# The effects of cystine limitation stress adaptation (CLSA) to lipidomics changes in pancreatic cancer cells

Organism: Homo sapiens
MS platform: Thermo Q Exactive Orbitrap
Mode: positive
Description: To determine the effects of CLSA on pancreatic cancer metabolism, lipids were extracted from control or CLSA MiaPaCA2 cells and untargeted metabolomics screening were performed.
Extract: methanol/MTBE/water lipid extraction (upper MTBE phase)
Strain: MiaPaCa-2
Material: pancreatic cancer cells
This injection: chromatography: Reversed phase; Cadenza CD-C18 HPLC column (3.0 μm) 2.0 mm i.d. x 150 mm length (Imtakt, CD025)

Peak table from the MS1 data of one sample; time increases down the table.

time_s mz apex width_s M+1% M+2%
818 355.3682 1.4e7 12 24 -
818 439.4623 1.3e7 12 34 -
818 397.4153 6.1e6 12 22 -
818 144.1747 5.9e6 12 - -
842 340.3574 8.8e6 12 27 -
844 736.5124 8.5e6 10 47 9
864 548.4675 9.3e6 43 - -
872 447.3469 6.2e6 41 32 6
900 792.5748 6.4e6 15 44 16
907 548.4679 7.9e6 12 - -
907 429.3728 7.1e6 12 - -
907 548.5033 5.9e6 12 42 -
912 776.5798 1.8e7 11 46 11
929 394.3468 1.2e8 11 29 4
929 878.5694 1.1e7 11 63 15
929 778.5380 6.5e6 14 35 11
937 613.2717 1.2e7 12 24 -
946 754.5377 8.1e6 14 48 13
949 144.1747 7.7e6 138 - -
961 854.5694 2.6e7 12 56 17
963 804.5538 6.7e7 16 49 15
966 778.5381 1.5e7 21 49 -
966 880.5850 1.3e7 9 58 18
973 750.5644 1.1e7 12 46 -
973 187.2250 5.6e6 430 - -
983 383.3308 1.1e7 11 28 -
983 812.5225 6.0e6 11 48 -
985 186.2217 4.4e7 595 - -
985 830.5693 3.7e7 18 56 16
994 762.5065 1.1e7 14 43 17
997 678.5066 2.1e8 10 40 9
997 675.5433 1.2e8 10 41 9
997 754.5378 3.8e7 10 45 11
997 856.5846 2.9e7 10 63 16
1001 704.5222 3.2e8 13 42 11
1001 780.5534 8.8e7 13 50 12
1001 882.6000 6.2e6 13 59 -
1005 730.5379 3.9e8 10 45 11
1007 701.5591 1.4e8 11 43 11
1011 536.1654 1.1e7 11 47 26
